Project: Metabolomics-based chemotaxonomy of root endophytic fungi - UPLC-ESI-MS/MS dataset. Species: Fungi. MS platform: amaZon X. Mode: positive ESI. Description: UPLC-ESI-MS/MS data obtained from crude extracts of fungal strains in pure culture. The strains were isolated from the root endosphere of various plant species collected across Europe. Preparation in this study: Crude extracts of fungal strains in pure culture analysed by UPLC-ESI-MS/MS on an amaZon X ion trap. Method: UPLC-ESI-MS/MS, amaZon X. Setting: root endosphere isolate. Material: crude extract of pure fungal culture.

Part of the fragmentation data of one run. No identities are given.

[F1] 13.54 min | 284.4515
# LOW ABUNDANCE (up to 10%)
149.0081, 185.1961, 199.1886, 226.9841
# LESS ABUNDANT (10 to 50%)
102.0762, 191.0822, 247.1946, 248.2113, 266.2433
# ABUNDANT (over 50%)
265.2455

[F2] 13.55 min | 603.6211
# LOW ABUNDANCE (up to 10%)
523.4921, 563.3589, 586.3020
# LESS ABUNDANT (10 to 50%)
484.3438, 523.2794
# ABUNDANT (over 50%)
483.3367

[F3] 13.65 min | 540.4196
# LESS ABUNDANT (10 to 50%)
483.1563, 484.1532, 521.1584, 522.1632, 522.5635, 523.0854, 530.1621, 532.1772
# ABUNDANT (over 50%)
531.1724, 531.6599

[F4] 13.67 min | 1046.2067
# LESS ABUNDANT (10 to 50%)
611.2347, 643.3090, 686.2943, 799.3806, 913.4509, 931.4988
# ABUNDANT (over 50%)
425.2086, 529.2291, 539.2580, 685.3237

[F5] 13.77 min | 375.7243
# LOW ABUNDANCE (up to 10%)
263.1194
# LESS ABUNDANT (10 to 50%)
157.0978, 209.0529, 223.0870, 250.1197, 252.1213, 277.1891, 305.1786
# ABUNDANT (over 50%)
249.1237, 251.1420

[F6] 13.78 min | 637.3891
# LESS ABUNDANT (10 to 50%)
381.2601, 603.2681, 604.2399, 617.3488
# ABUNDANT (over 50%)
321.1994, 337.1157, 339.2176, 380.2593, 601.3879, 602.3856

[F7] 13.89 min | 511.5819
# LOW ABUNDANCE (up to 10%)
167.0256, 209.0129, 283.1859, 324.3626, 327.1541, 436.0844, 482.3220
# LESS ABUNDANT (10 to 50%)
231.9344, 437.1127
# ABUNDANT (over 50%)
230.9948

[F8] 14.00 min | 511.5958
# LESS ABUNDANT (10 to 50%)
230.9946, 257.2015, 282.2454, 300.2958, 327.1465, 437.1445, 494.4212, 495.3367, 509.5303
# ABUNDANT (over 50%)
256.2791

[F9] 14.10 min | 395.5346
# LESS ABUNDANT (10 to 50%)
241.1102, 251.1432, 269.1726, 271.2114, 293.1803, 307.2125, 312.1561, 378.2904
# ABUNDANT (over 50%)
311.1999, 377.3014

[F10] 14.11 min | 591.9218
# LOW ABUNDANCE (up to 10%)
293.2332, 310.3652, 373.1155, 453.3359, 461.2921, 575.3798
# LESS ABUNDANT (10 to 50%)
309.2931, 355.0053, 556.4597
# ABUNDANT (over 50%)
574.4584

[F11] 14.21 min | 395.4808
# LESS ABUNDANT (10 to 50%)
251.1753, 253.1641, 269.1906, 293.2075, 307.1799, 312.2403, 325.2451, 378.3303
# ABUNDANT (over 50%)
311.2044, 377.2893

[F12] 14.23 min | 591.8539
# LESS ABUNDANT (10 to 50%)
293.1865, 349.0415, 433.3204, 461.2197, 462.2833, 556.5881, 572.3221, 573.4720
# ABUNDANT (over 50%)
533.3952, 574.4312

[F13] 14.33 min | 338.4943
# LOW ABUNDANCE (up to 10%)
106.0445, 135.0297, 217.1944, 226.0828, 227.1946, 268.1548, 282.1434
# LESS ABUNDANT (10 to 50%)
266.1417
# ABUNDANT (over 50%)
134.0848, 267.1967

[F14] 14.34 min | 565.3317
# LOW ABUNDANCE (up to 10%)
167.0692, 227.0755, 283.1859, 284.2086, 545.3553, 547.4254, 548.3349
# LESS ABUNDANT (10 to 50%)
210.0826, 531.3858
# ABUNDANT (over 50%)
209.0452

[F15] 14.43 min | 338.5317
# LOW ABUNDANCE (up to 10%)
106.0756, 121.0876, 210.0406
# LESS ABUNDANT (10 to 50%)
135.1267, 266.1642, 268.2096, 321.2231
# ABUNDANT (over 50%)
134.1111, 267.1697, 303.2850

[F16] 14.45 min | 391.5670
# LOW ABUNDANCE (up to 10%)
260.7624
# LESS ABUNDANT (10 to 50%)
150.0213, 167.0067, 279.0925
# ABUNDANT (over 50%)
148.9944

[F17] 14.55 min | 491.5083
# LESS ABUNDANT (10 to 50%)
167.0201, 210.0172
# ABUNDANT (over 50%)
209.0231

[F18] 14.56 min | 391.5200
# LOW ABUNDANCE (up to 10%)
150.0227, 169.0717, 265.1196, 269.0490, 278.0381
# LESS ABUNDANT (10 to 50%)
113.0929, 166.9807, 268.1840, 279.0232
# ABUNDANT (over 50%)
149.0069

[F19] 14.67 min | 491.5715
# LOW ABUNDANCE (up to 10%)
210.0540, 380.3471, 435.1848, 449.2506, 472.2403
# LESS ABUNDANT (10 to 50%)
167.0219, 379.2682
# ABUNDANT (over 50%)
209.0324

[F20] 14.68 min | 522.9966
# LOW ABUNDANCE (up to 10%)
184.0847, 268.2724, 271.2980, 382.1790, 430.1781, 477.0540, 505.4373
# LESS ABUNDANT (10 to 50%)
299.2750
# ABUNDANT (over 50%)
270.3395, 298.3026

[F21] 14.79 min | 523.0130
# LESS ABUNDANT (10 to 50%)
271.2791, 299.3139, 369.3393, 475.3619, 503.3629, 504.4333, 505.4634, 506.3527
# ABUNDANT (over 50%)
270.3134, 298.3525

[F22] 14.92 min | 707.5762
# ABUNDANT (over 50%)
446.1470, 601.3451, 607.2146, 643.4348, 650.7094, 663.1569, 663.3505, 670.4610, 682.7404, 690.3699

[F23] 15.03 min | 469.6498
# LESS ABUNDANT (10 to 50%)
217.2094, 283.1300, 402.8033, 424.2091, 445.8031, 450.3390, 450.6643, 452.3989
# ABUNDANT (over 50%)
270.0797, 403.9905

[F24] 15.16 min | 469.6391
# LESS ABUNDANT (10 to 50%)
261.1204, 273.2094, 327.0521, 336.1448, 384.0110, 419.2828, 450.2950, 453.3532
# ABUNDANT (over 50%)
283.1773, 451.2913

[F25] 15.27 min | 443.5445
# LESS ABUNDANT (10 to 50%)
262.0718, 306.8458, 332.2158, 333.1424, 399.1738, 424.3608, 426.3917, 427.2770
# ABUNDANT (over 50%)
261.0541, 425.2631

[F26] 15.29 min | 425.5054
# LESS ABUNDANT (10 to 50%)
213.1399, 239.0480, 310.2729, 315.0953, 391.3438, 392.3677, 406.4325, 406.8694, 408.2777
# ABUNDANT (over 50%)
407.2517

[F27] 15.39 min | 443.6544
# LESS ABUNDANT (10 to 50%)
189.1399, 261.0668, 299.1541, 300.1158, 306.7911, 355.1936, 391.2094, 397.2845, 426.2690
# ABUNDANT (over 50%)
425.2522

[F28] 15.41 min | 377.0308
# LESS ABUNDANT (10 to 50%)
157.1051, 223.1151, 250.1343, 252.1421, 253.1662, 305.1282, 307.1847
# ABUNDANT (over 50%)
249.1242, 251.1556, 293.1976

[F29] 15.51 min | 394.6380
# LOW ABUNDANCE (up to 10%)
252.1402, 282.2330, 324.1727
# LESS ABUNDANT (10 to 50%)
135.1260, 322.2462, 323.2198
# ABUNDANT (over 50%)
134.1121

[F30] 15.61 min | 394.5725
# LOW ABUNDANCE (up to 10%)
252.1305, 267.0720, 282.2294
# LESS ABUNDANT (10 to 50%)
135.0696, 268.1141, 269.1281, 322.2298, 323.2923, 324.2141
# ABUNDANT (over 50%)
134.0959
